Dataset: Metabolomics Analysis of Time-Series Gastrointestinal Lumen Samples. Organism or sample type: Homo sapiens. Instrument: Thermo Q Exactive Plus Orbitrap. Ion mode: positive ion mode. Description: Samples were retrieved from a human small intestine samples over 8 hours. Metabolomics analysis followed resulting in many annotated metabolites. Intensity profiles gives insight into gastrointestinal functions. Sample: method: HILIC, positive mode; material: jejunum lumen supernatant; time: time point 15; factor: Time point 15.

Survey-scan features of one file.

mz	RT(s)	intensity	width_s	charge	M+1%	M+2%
294.0646	307	2.4e5	3	-	-	-
74.0966	308	1.6e6	8	-	-	-
190.0867	308	6.8e5	7	-	-	-
79.0214	308	2.5e5	16	-	-	-
102.1280	308	2.6e6	7	1	8	-
152.0710	308	2.0e6	5	1	12	-
104.0708	308	4.1e5	3	-	-	-
386.2912	309	1.3e6	3	1	25	-
166.0867	309	8.7e5	4	-	-	-
215.1032	309	4.8e5	3	-	-	-
234.1356	309	4.2e5	4	-	-	-
343.2966	309	2.4e5	3	-	-	-
60.0447	309	1.3e6	31	-	-	-
621.4239	309	8.8e5	3	1	41	-
197.1667	309	2.8e5	1	-	-	-
192.1025	309	2.6e5	4	-	-	-
384.2754	310	7.5e5	3	1	22	-
624.4430	310	4.3e5	3	1	42	-
427.2563	310	2.5e5	3	-	-	-
330.2283	310	4.7e5	3	1	22	-
530.3468	310	4.4e5	3	1	31	-
203.1396	310	3.2e5	2	-	-	-
102.1280	311	2.6e6	4	-	-	-
472.3434	311	1.8e6	3	1	31	5
490.3540	311	1.4e6	3	1	29	-
146.9807	311	1.0e6	24	-	-	-
128.0821	311	5.4e5	3	-	-	-
566.4208	311	4.5e5	3	1	41	-
512.2687	311	4.4e5	2	-	-	-
454.3328	311	3.9e5	3	1	27	-
92.0371	311	4.4e5	6	-	-	-
500.2855	311	3.3e5	6	-	-	-
400.2705	311	3.0e5	3	-	-	-
506.3486	312	3.2e5	3	-	-	-
523.3755	312	2.4e5	4	-	-	-
515.3165	312	1.0e6	4	1	29	-
551.4069	312	4.7e5	4	1	33	-
209.1291	312	2.9e5	5	-	-	-
77.0388	313	1.5e6	5	-	-	-
60.0641	313	3.7e5	13	-	-	-
392.2554	313	1.8e6	3	1	20	-
88.1123	313	1.8e6	6	-	-	-
74.0966	313	1.4e6	2	-	-	-
699.2866	313	9.2e5	2	1	46	-
543.3476	313	6.9e5	3	1	29	-
520.2716	313	4.8e5	4	1	23	-
102.0916	313	2.8e5	7	-	-	-
84.0810	313	1.1e6	34	-	-	-
465.3336	313	1.1e6	4	1	30	-
136.0761	313	1.0e6	9	-	-	-
493.3649	313	6.6e5	4	1	28	-
100.1123	313	5.9e5	3	-	-	-
208.1338	314	2.6e5	5	-	-	-
102.1280	315	2.2e6	15	-	-	-
74.0966	315	1.5e6	2	-	-	-
214.0806	315	1.3e6	22	-	-	-
61.0400	315	4.7e5	25	-	-	-
189.1240	315	3.1e5	2	-	-	-
259.1482	315	3.1e5	14	1	16	-
165.0915	316	6.0e5	3	-	-	-
429.3736	316	4.1e5	3	-	-	-
366.1782	316	3.2e5	4	-	-	-
236.1286	316	2.9e5	7	-	-	-
121.9665	316	2.4e5	19	-	-	-
204.1026	316	6.3e5	5	1	14	19
88.1123	318	1.9e6	7	-	-	-
74.0966	318	1.6e6	8	-	-	-
412.2707	318	4.9e5	2	-	-	-
266.1394	318	3.5e5	23	-	-	-
180.1023	318	7.7e5	6	1	10	-
86.0966	318	7.3e5	3	-	-	-
508.3768	318	6.0e5	7	-	-	-
431.3853	318	4.1e5	22	-	-	-
428.3171	318	3.5e5	3	-	-	-
416.2476	318	2.6e5	2	-	-	-
717.5922	319	1.1e6	4	1	47	10
214.1023	319	9.9e5	13	-	-	-
255.1134	319	7.4e5	3	1	21	-
214.0310	319	6.3e5	3	1	7	-
209.1291	319	4.4e5	4	-	-	-
226.1193	319	4.2e5	4	-	-	-
299.1247	319	4.0e5	4	-	-	-
168.1024	319	2.6e5	11	-	-	-
358.2594	319	2.5e5	3	-	-	-
114.1671	319	1.7e6	1	-	-	-
103.9558	319	2.9e5	22	-	-	-
271.1772	319	2.5e5	3	-	-	-
144.9825	320	2.2e6	38	-	-	-
381.3122	320	9.0e5	4	1	27	-
108.1322	320	1.9e6	1	-	-	-
392.2554	320	6.8e5	3	1	22	-
214.1506	320	3.6e5	4	1	23	-
112.0509	320	3.0e5	3	-	-	-
545.3630	320	2.7e5	3	-	-	-
517.3318	320	2.4e5	2	-	-	-
220.0974	320	2.3e5	11	-	-	-
146.9807	320	1.1e6	14	-	-	-
112.1575	320	6.8e5	4	-	-	-
101.0793	320	6.0e5	47	-	-	-
114.1607	320	3.6e5	3	-	-	-
